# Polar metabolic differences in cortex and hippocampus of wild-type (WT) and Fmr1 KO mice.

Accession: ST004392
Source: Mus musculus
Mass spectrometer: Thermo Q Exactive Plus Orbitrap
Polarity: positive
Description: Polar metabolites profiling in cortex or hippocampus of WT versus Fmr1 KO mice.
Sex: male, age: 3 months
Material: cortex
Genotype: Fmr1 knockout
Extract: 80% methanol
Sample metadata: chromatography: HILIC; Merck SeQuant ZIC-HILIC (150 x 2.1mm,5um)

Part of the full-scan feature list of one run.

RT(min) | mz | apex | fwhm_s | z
6.20 | 282.120 | 4.6e6 | 19 | 1
6.20 | 266.075 | 1.4e6 | 27 | -
6.22 | 171.149 | 4.2e6 | 175 | -
6.22 | 74.097 | 4.1e6 | 91 | -
6.22 | 144.982 | 3.2e6 | 6 | -
6.22 | 104.107 | 2.2e6 | 6 | -
6.22 | 157.079 | 2.2e6 | 9 | -
6.22 | 155.154 | 2.0e6 | 7 | -
6.22 | 139.123 | 1.4e6 | 163 | -
6.22 | 146.980 | 1.3e6 | 7 | -
6.22 | 215.154 | 9.3e5 | 9 | -
6.22 | 185.111 | 8.5e5 | 9 | -
6.24 | 112.051 | 3.0e7 | 19 | 1
6.24 | 487.178 | 1.2e7 | 17 | 1
6.24 | 224.128 | 2.1e6 | 135 | 1
6.24 | 139.050 | 8.3e5 | 19 | -
6.27 | 244.093 | 8.6e6 | 20 | 1
6.27 | 113.000 | 3.1e6 | 17 | -
6.27 | 157.061 | 2.3e6 | 10 | -
6.27 | 134.081 | 8.1e5 | 19 | -
6.29 | 170.092 | 2.1e6 | 9 | -
6.32 | 187.037 | 1.4e6 | 22 | -
6.32 | 209.019 | 6.9e5 | 22 | -
6.36 | 157.061 | 2.7e6 | 12 | 1
6.39 | 224.113 | 2.0e6 | 26 | 1
6.41 | 130.086 | 4.4e6 | 9 | -
6.41 | 148.097 | 1.4e6 | 22 | 1
6.44 | 118.087 | 1.6e7 | 19 | -
6.44 | 104.071 | 5.1e6 | 22 | 1
6.44 | 186.076 | 9.3e5 | 38 | 1
6.44 | 215.154 | 7.1e5 | 7 | -
6.46 | 204.087 | 1.8e6 | 36 | -
6.46 | 288.203 | 8.7e5 | 32 | 1
6.51 | 124.087 | 1.3e6 | 22 | 1
6.53 | 170.092 | 6.8e6 | 39 | 1
6.53 | 130.086 | 5.6e6 | 13 | 1
6.56 | 84.081 | 1.2e6 | 20 | 1
6.58 | 118.086 | 1.9e7 | 16 | -
6.58 | 72.081 | 7.7e6 | 19 | 1
6.58 | 244.079 | 2.0e6 | 20 | 1
6.61 | 175.071 | 7.5e5 | 23 | -
6.65 | 113.108 | 2.7e6 | 111 | 1
6.65 | 166.072 | 1.4e6 | 23 | -
6.73 | 117.074 | 4.5e6 | 9 | -
6.75 | 157.079 | 2.1e6 | 9 | -
6.75 | 144.982 | 1.7e6 | 6 | -
6.75 | 215.154 | 8.1e5 | 6 | -
6.75 | 185.111 | 7.9e5 | 7 | -
6.75 | 203.139 | 6.6e5 | 46 | -
6.77 | 284.099 | 6.0e6 | 22 | 1
6.77 | 116.066 | 6.7e5 | 22 | -
6.80 | 152.057 | 1.1e7 | 23 | 1
6.80 | 241.155 | 7.2e6 | 25 | 1
6.80 | 116.068 | 8.4e5 | 16 | -
6.82 | 198.089 | 7.1e6 | 23 | 1
6.82 | 322.055 | 2.7e6 | 26 | 1
6.85 | 116.071 | 1.3e8 | 20 | 1
6.85 | 70.066 | 8.8e6 | 19 | 1
6.85 | 306.081 | 4.7e6 | 26 | 1
6.85 | 589.173 | 8.9e5 | 17 | 1
6.85 | 160.097 | 8.8e5 | 22 | -
6.85 | 652.344 | 8.3e5 | 7 | -
6.85 | 189.123 | 7.1e5 | 22 | -
6.85 | 714.470 | 6.8e5 | 7 | -
6.92 | 116.075 | 9.4e5 | 20 | -
6.92 | 146.165 | 6.5e5 | 78 | -
6.94 | 231.170 | 3.0e6 | 24 | 1
6.97 | 143.082 | 1.5e6 | 10 | -
7.01 | 119.049 | 1.7e6 | 11 | -
7.01 | 250.051 | 6.5e5 | 50 | -
7.04 | 182.081 | 1.5e7 | 17 | 1
7.04 | 136.076 | 6.5e6 | 16 | 1
7.04 | 165.055 | 5.1e6 | 17 | 1
7.04 | 91.055 | 1.5e6 | 19 | 1
7.06 | 146.081 | 3.8e6 | 19 | 1
7.06 | 229.155 | 3.0e6 | 22 | 1
7.06 | 123.044 | 2.6e6 | 19 | 1
7.06 | 143.082 | 1.9e6 | 11 | 1
7.06 | 147.044 | 1.5e6 | 19 | 1
7.06 | 161.092 | 1.4e6 | 17 | -
7.06 | 190.144 | 1.1e6 | 19 | -
7.06 | 234.077 | 1.1e6 | 52 | 1
7.06 | 157.080 | 1.1e6 | 6 | -
7.06 | 144.066 | 8.1e5 | 19 | -
7.06 | 95.050 | 6.7e5 | 17 | -
7.09 | 162.112 | 3.7e8 | 10 | -
7.11 | 175.058 | 8.2e5 | 14 | -
7.11 | 119.086 | 7.3e5 | 6 | -
7.13 | 122.081 | 1.0e6 | 19 | -
7.13 | 103.039 | 8.5e5 | 22 | -
7.18 | 385.128 | 2.7e6 | 20 | 1
7.21 | 162.112 | 5.4e8 | 14 | 1
7.21 | 160.133 | 7.1e7 | 22 | 1
7.21 | 161.137 | 6.0e6 | 24 | 1
7.21 | 102.092 | 2.0e6 | 22 | -
7.21 | 163.110 | 2.0e6 | 22 | -
7.25 | 197.090 | 7.9e5 | 20 | -
7.28 | 146.118 | 6.7e7 | 22 | 1
7.28 | 157.080 | 1.7e6 | 6 | -
7.28 | 162.091 | 1.2e6 | 9 | -
7.28 | 87.045 | 8.7e5 | 38 | -
7.28 | 185.111 | 6.5e5 | 14 | -
7.30 | 274.187 | 8.7e5 | 20 | -
7.32 | 175.108 | 7.7e6 | 17 | 1
7.32 | 173.092 | 8.5e5 | 23 | -
7.37 | 88.076 | 3.0e6 | 48 | -
7.37 | 166.053 | 1.0e6 | 16 | -
7.40 | 123.055 | 2.1e6 | 65 | -
7.44 | 74.097 | 3.5e6 | 45 | -
7.44 | 574.094 | 2.7e6 | 25 | 1
7.44 | 157.080 | 1.7e6 | 13 | -
7.44 | 155.154 | 1.4e6 | 14 | -
7.44 | 104.107 | 1.2e6 | 6 | -
7.44 | 215.154 | 9.9e5 | 6 | -
7.44 | 276.144 | 7.3e5 | 17 | 1
7.52 | 118.086 | 7.2e6 | 26 | -
7.54 | 98.985 | 1.7e6 | 40 | -
7.54 | 247.058 | 1.6e6 | 17 | 1
7.54 | 168.077 | 1.3e6 | 16 | 1
7.59 | 259.092 | 9.6e5 | 15 | 1
7.61 | 241.129 | 3.6e6 | 15 | 1
7.61 | 201.016 | 1.9e6 | 19 | 1
7.61 | 277.089 | 1.0e6 | 17 | 1
7.64 | 300.165 | 8.1e5 | 17 | 1
7.69 | 205.068 | 1.6e6 | 14 | -
7.69 | 248.113 | 8.0e5 | 17 | -
7.71 | 104.071 | 1.8e6 | 32 | -
7.73 | 132.077 | 4.3e6 | 4 | -
7.73 | 104.107 | 3.5e6 | 6 | -
7.78 | 191.103 | 4.1e6 | 16 | 1
7.78 | 380.112 | 2.2e6 | 19 | 1
7.81 | 332.095 | 1.4e6 | 17 | 1
7.81 | 280.092 | 1.3e6 | 14 | 1
7.81 | 333.569 | 1.1e6 | 11 | 2
7.81 | 768.122 | 7.1e5 | 30 | -
7.83 | 133.081 | 6.0e6 | 6 | -
7.83 | 114.066 | 2.5e6 | 32 | -
7.83 | 336.087 | 2.0e6 | 11 | 1
7.83 | 174.087 | 1.6e6 | 13 | -
7.85 | 274.092 | 5.3e6 | 14 | 1
7.85 | 666.132 | 5.0e6 | 19 | 1
7.85 | 310.113 | 4.4e6 | 14 | 1
7.85 | 120.066 | 3.9e6 | 7 | -
7.85 | 292.102 | 3.2e6 | 13 | 1
7.85 | 258.092 | 1.0e6 | 21 | -
7.88 | 362.083 | 1.9e6 | 16 | 1
7.88 | 259.107 | 1.1e6 | 16 | -
7.88 | 255.145 | 9.9e5 | 13 | -
7.90 | 258.110 | 3.2e8 | 19 | 1
7.90 | 104.107 | 9.9e6 | 19 | 1
7.90 | 184.073 | 1.7e6 | 19 | -
7.90 | 102.055 | 1.3e6 | 14 | -
7.90 | 74.061 | 1.1e6 | 17 | -
7.90 | 284.106 | 9.9e5 | 23 | -
7.90 | 689.201 | 8.1e5 | 6 | -
7.93 | 125.000 | 6.7e5 | 19 | -
7.95 | 156.077 | 3.6e6 | 16 | -
7.95 | 110.072 | 1.5e6 | 13 | -
7.95 | 132.060 | 1.4e6 | 7 | -
7.97 | 90.055 | 2.8e7 | 9 | -
7.97 | 515.212 | 1.1e6 | 16 | -
7.97 | 343.164 | 9.8e5 | 14 | -
7.97 | 119.086 | 7.0e5 | 59 | -
8.00 | 349.074 | 5.7e6 | 27 | 1
8.00 | 332.562 | 1.2e6 | 14 | 2
8.02 | 114.066 | 1.3e7 | 10 | -
8.02 | 132.068 | 3.1e6 | 6 | -
8.02 | 136.062 | 3.0e6 | 33 | -
8.04 | 664.116 | 3.3e6 | 31 | -
8.04 | 132.027 | 1.6e6 | 10 | -
8.04 | 132.064 | 9.1e5 | 9 | -
8.07 | 348.070 | 4.9e7 | 28 | -
8.07 | 389.179 | 5.5e6 | 17 | 1
8.07 | 115.051 | 1.1e6 | 31 | -
8.07 | 132.050 | 8.7e5 | 18 | -
8.09 | 132.069 | 3.6e6 | 35 | -
8.09 | 132.087 | 3.4e6 | 27 | -
8.09 | 479.140 | 3.3e6 | 21 | 1
8.09 | 132.060 | 2.9e6 | 13 | -
8.09 | 132.095 | 1.3e6 | 23 | -
8.09 | 132.102 | 8.0e5 | 24 | -
8.09 | 132.105 | 7.2e5 | 14 | -
8.12 | 133.074 | 1.9e7 | 9 | -
8.12 | 132.092 | 3.5e6 | 24 | -
8.14 | 132.070 | 7.5e6 | 31 | -
8.14 | 132.093 | 3.5e6 | 23 | -
8.14 | 87.056 | 8.3e5 | 34 | -
8.19 | 132.077 | 1.9e9 | 31 | 1
8.19 | 263.146 | 3.3e7 | 21 | 1
8.19 | 133.074 | 2.1e7 | 10 | 1
8.19 | 91.059 | 1.8e6 | 23 | -
8.19 | 264.143 | 6.8e5 | 21 | -
8.23 | 525.284 | 7.5e5 | 8 | -
8.28 | 90.055 | 4.3e7 | 18 | -
8.28 | 132.081 | 1.3e7 | 8 | -
8.28 | 134.081 | 8.8e6 | 28 | 1
8.28 | 84.045 | 6.8e6 | 6 | -
8.28 | 132.028 | 1.9e6 | 18 | -
8.30 | 147.076 | 6.6e7 | 6 | -
8.30 | 114.066 | 2.0e7 | 17 | 1
8.33 | 132.127 | 1.7e6 | 8 | -
8.35 | 132.073 | 1.3e7 | 10 | -
8.37 | 132.060 | 2.8e6 | 10 | -
8.37 | 132.066 | 2.7e6 | 28 | -
8.37 | 132.063 | 1.9e6 | 10 | -
8.37 | 217.129 | 1.6e6 | 14 | -
8.37 | 665.118 | 9.3e5 | 31 | -
8.40 | 84.045 | 2.9e7 | 8 | -
8.42 | 129.066 | 6.2e6 | 16 | 1
8.42 | 101.071 | 4.3e6 | 8 | -
8.42 | 130.044 | 7.6e5 | 10 | -
8.45 | 261.144 | 2.1e6 | 17 | -
8.45 | 83.061 | 1.1e6 | 18 | -
8.47 | 84.045 | 4.2e7 | 6 | 1
8.47 | 522.120 | 1.5e6 | 11 | -
8.47 | 110.027 | 9.4e5 | 16 | -
8.47 | 131.047 | 7.2e5 | 14 | -
8.49 | 147.076 | 1.9e8 | 16 | 1
8.49 | 86.061 | 5.2e6 | 4 | -
8.49 | 148.074 | 1.8e6 | 14 | -
8.49 | 126.026 | 1.4e6 | 16 | -
8.52 | 130.050 | 1.7e8 | 16 | 1
8.52 | 84.045 | 3.9e7 | 6 | 1
8.52 | 148.080 | 1.1e7 | 16 | 1
8.52 | 131.053 | 1.0e7 | 16 | 1
8.54 | 126.022 | 1.8e8 | 16 | 1
8.54 | 104.071 | 4.9e7 | 6 | -
8.54 | 251.036 | 1.3e7 | 13 | 1
8.54 | 146.092 | 8.5e6 | 16 | -
8.54 | 108.012 | 4.3e6 | 16 | -
8.54 | 501.066 | 4.0e6 | 11 | 1
8.54 | 626.080 | 2.1e6 | 10 | 1
8.54 | 376.051 | 2.1e6 | 11 | -
8.54 | 190.071 | 1.3e6 | 18 | -
8.54 | 751.094 | 8.2e5 | 8 | -
8.56 | 87.045 | 3.0e7 | 6 | -
8.56 | 86.061 | 2.6e7 | 6 | -
8.56 | 114.066 | 5.8e6 | 11 | -
8.56 | 127.022 | 1.6e6 | 14 | -
8.56 | 127.019 | 8.7e5 | 11 | -
8.59 | 134.045 | 3.1e6 | 6 | -
8.59 | 126.017 | 1.4e6 | 14 | -
8.61 | 102.055 | 2.8e6 | 10 | -
8.61 | 158.045 | 2.5e6 | 6 | -
8.61 | 88.076 | 2.0e6 | 31 | -
8.63 | 118.086 | 4.3e6 | 25 | -
8.63 | 523.104 | 8.2e5 | 11 | -
8.63 | 384.115 | 6.6e5 | 27 | -
8.66 | 87.045 | 5.9e7 | 10 | 1
8.66 | 86.061 | 5.0e7 | 8 | 1
8.68 | 179.049 | 1.9e6 | 24 | -
8.68 | 184.064 | 1.2e6 | 13 | -
8.70 | 104.074 | 8.5e5 | 25 | -
8.70 | 233.059 | 6.9e5 | 27 | -
8.73 | 308.091 | 6.3e7 | 24 | 1
8.73 | 227.114 | 5.3e6 | 21 | -
8.75 | 149.064 | 4.5e6 | 10 | -
8.75 | 105.068 | 6.7e5 | 20 | -
8.77 | 104.071 | 1.6e8 | 21 | 1
8.77 | 87.045 | 6.8e7 | 13 | 1
8.77 | 86.061 | 5.8e7 | 7 | 1
8.77 | 399.144 | 1.0e7 | 17 | 1
8.80 | 176.055 | 1.9e7 | 13 | -
8.80 | 114.066 | 2.7e6 | 6 | -
8.80 | 80.050 | 1.1e6 | 23 | -
8.82 | 134.045 | 1.8e7 | 11 | -
8.82 | 102.055 | 8.9e6 | 11 | -
8.82 | 156.077 | 6.2e6 | 10 | -
8.82 | 184.065 | 2.1e6 | 14 | -
8.82 | 250.093 | 8.8e5 | 16 | -
8.84 | 330.073 | 9.0e5 | 16 | -
8.84 | 198.053 | 6.9e5 | 21 | -
8.87 | 216.063 | 4.4e6 | 20 | -
8.87 | 86.097 | 1.1e6 | 21 | -
8.89 | 367.139 | 5.0e6 | 13 | 1
8.89 | 125.000 | 2.0e6 | 21 | -
8.89 | 206.055 | 6.5e5 | 17 | -
8.92 | 184.073 | 3.3e8 | 17 | 1
8.92 | 176.055 | 2.8e7 | 7 | -
8.92 | 134.045 | 2.6e7 | 6 | -
8.94 | 116.034 | 3.3e6 | 11 | -
8.94 | 178.123 | 1.5e6 | 28 | 1
8.94 | 185.071 | 1.2e6 | 23 | -
8.96 | 106.050 | 2.3e6 | 20 | -
8.96 | 98.985 | 1.9e6 | 81 | -
8.96 | 74.024 | 1.6e6 | 8 | -
8.99 | 148.060 | 1.7e8 | 23 | 1
8.99 | 84.045 | 3.5e7 | 20 | -
8.99 | 134.045 | 3.4e7 | 17 | 1
8.99 | 176.055 | 3.1e7 | 7 | 1
8.99 | 158.045 | 1.6e7 | 18 | 1
8.99 | 102.055 | 1.2e7 | 16 | 1
8.99 | 88.040 | 9.8e6 | 24 | 1
8.99 | 262.050 | 3.8e6 | 28 | 1
8.99 | 198.037 | 1.5e6 | 20 | -
8.99 | 131.034 | 6.7e5 | 18 | -
8.99 | 70.029 | 6.5e5 | 20 | -
8.99 | 149.058 | 6.5e5 | 23 | -
9.08 | 156.077 | 2.2e7 | 17 | 1
9.08 | 241.129 | 9.5e6 | 17 | 1
9.08 | 118.061 | 6.1e6 | 14 | -
9.08 | 159.076 | 6.0e6 | 17 | 1
9.08 | 110.072 | 6.0e6 | 16 | 1
9.08 | 176.103 | 5.5e6 | 17 | 1
9.08 | 162.076 | 3.0e6 | 16 | 1
9.08 | 249.054 | 1.8e6 | 18 | 1
9.08 | 144.066 | 1.5e6 | 18 | -
9.08 | 148.056 | 1.1e6 | 6 | -
9.08 | 113.071 | 6.6e5 | 16 | -
9.10 | 74.024 | 2.0e6 | 16 | -
9.10 | 223.119 | 1.5e6 | 20 | 1
9.13 | 428.036 | 1.1e7 | 23 | 1
9.17 | 489.114 | 7.1e6 | 18 | 1
9.20 | 112.051 | 1.1e6 | 19 | -
9.22 | 276.119 | 2.9e7 | 16 | 1
9.22 | 212.043 | 2.2e6 | 21 | -
9.22 | 275.053 | 1.6e6 | 17 | -
9.25 | 132.077 | 2.4e7 | 6 | -
9.27 | 608.089 | 1.0e6 | 21 | 1
9.27 | 138.055 | 8.2e5 | 20 | -
9.29 | 126.103 | 3.7e6 | 19 | 1
9.29 | 232.129 | 2.6e6 | 17 | 1
9.29 | 109.076 | 1.7e6 | 20 | 1
9.29 | 224.128 | 1.3e6 | 163 | -
9.29 | 204.087 | 1.2e6 | 21 | -
9.29 | 325.043 | 1.0e6 | 19 | -
9.29 | 205.082 | 6.7e5 | 17 | -
9.34 | 192.033 | 3.7e6 | 23 | 1
9.34 | 146.027 | 1.9e6 | 23 | 1
9.41 | 132.077 | 1.2e7 | 6 | -
9.41 | 118.087 | 5.9e6 | 39 | -
9.44 | 277.139 | 2.0e6 | 19 | 1
9.46 | 231.098 | 1.0e6 | 23 | 1
9.49 | 142.026 | 1.4e7 | 10 | -
9.49 | 111.092 | 1.2e6 | 141 | 1
9.53 | 137.046 | 3.1e6 | 22 | 1
9.53 | 349.054 | 2.5e6 | 20 | 1
9.53 | 490.073 | 6.5e5 | 19 | -
9.56 | 235.092 | 8.0e5 | 19 | -
9.58 | 283.045 | 2.6e6 | 19 | 1
9.58 | 213.098 | 8.5e5 | 125 | -
9.61 | 142.026 | 1.6e7 | 10 | 1
9.68 | 97.029 | 6.8e5 | 22 | -
9.70 | 233.150 | 1.6e6 | 26 | -
9.75 | 176.962 | 6.7e5 | 23 | -
9.77 | 144.982 | 1.2e6 | 16 | -
9.80 | 104.107 | 9.1e6 | 6 | -
9.80 | 118.087 | 4.9e6 | 31 | -
9.82 | 233.113 | 2.5e6 | 22 | 1
9.84 | 132.077 | 1.0e7 | 9 | -
9.87 | 104.107 | 3.6e7 | 4 | -
9.87 | 223.075 | 1.5e6 | 17 | 1
9.89 | 324.059 | 1.6e6 | 24 | 1
9.89 | 447.068 | 1.3e6 | 19 | 1
9.89 | 621.444 | 1.1e6 | 46 | -
9.89 | 621.319 | 1.0e6 | 52 | -
9.89 | 621.193 | 8.4e5 | 34 | -
9.89 | 112.051 | 8.3e5 | 26 | -
9.92 | 104.107 | 9.9e7 | 4 | -
9.92 | 437.134 | 1.8e6 | 23 | 1
9.92 | 710.078 | 1.4e6 | 56 | -
9.92 | 709.791 | 1.1e6 | 44 | 1
9.94 | 260.197 | 1.5e6 | 19 | 1
9.96 | 709.934 | 1.9e6 | 50 | -
10.01 | 184.073 | 4.3e6 | 17 | -
10.01 | 508.003 | 2.1e6 | 23 | -
10.04 | 104.107 | 2.3e8 | 7 | 1
10.04 | 212.095 | 1.1e7 | 128 | -
10.04 | 359.085 | 1.6e6 | 16 | 1
10.04 | 205.155 | 1.5e6 | 17 | 1
10.04 | 710.221 | 1.4e6 | 47 | -
10.08 | 157.079 | 1.4e6 | 7 | -
10.08 | 185.111 | 6.5e5 | 6 | -
10.11 | 104.107 | 2.5e8 | 6 | 1
10.11 | 105.104 | 1.0e6 | 21 | -
10.13 | 405.009 | 1.7e6 | 20 | 1
10.13 | 203.053 | 1.4e6 | 14 | -
10.13 | 710.364 | 8.3e5 | 39 | -
10.13 | 621.569 | 7.3e5 | 60 | -
10.18 | 327.080 | 3.9e6 | 26 | 1
10.18 | 171.149 | 3.4e6 | 73 | -
10.18 | 291.130 | 8.0e5 | 14 | -
10.18 | 104.112 | 7.0e5 | 13 | -
10.20 | 157.079 | 1.9e6 | 6 | -
10.20 | 185.111 | 7.8e5 | 9 | -
10.27 | 364.065 | 1.1e7 | 21 | 1
10.27 | 118.086 | 4.7e6 | 6 | -
10.27 | 152.057 | 3.4e6 | 21 | 1
10.37 | 350.156 | 9.0e6 | 23 | 1
10.37 | 343.054 | 1.2e6 | 26 | -
10.37 | 287.087 | 1.0e6 | 23 | 1
10.39 | 305.098 | 2.4e7 | 23 | 1
10.39 | 148.060 | 1.5e7 | 26 | 1
10.39 | 175.144 | 2.0e6 | 19 | 1
10.39 | 631.170 | 1.5e6 | 21 | -
10.39 | 242.642 | 1.0e6 | 23 | -
10.42 | 366.150 | 3.1e6 | 17 | 1
10.44 | 277.103 | 1.1e7 | 24 | 1
10.59 | 203.150 | 2.0e6 | 20 | 1
10.63 | 157.079 | 1.1e6 | 16 | -
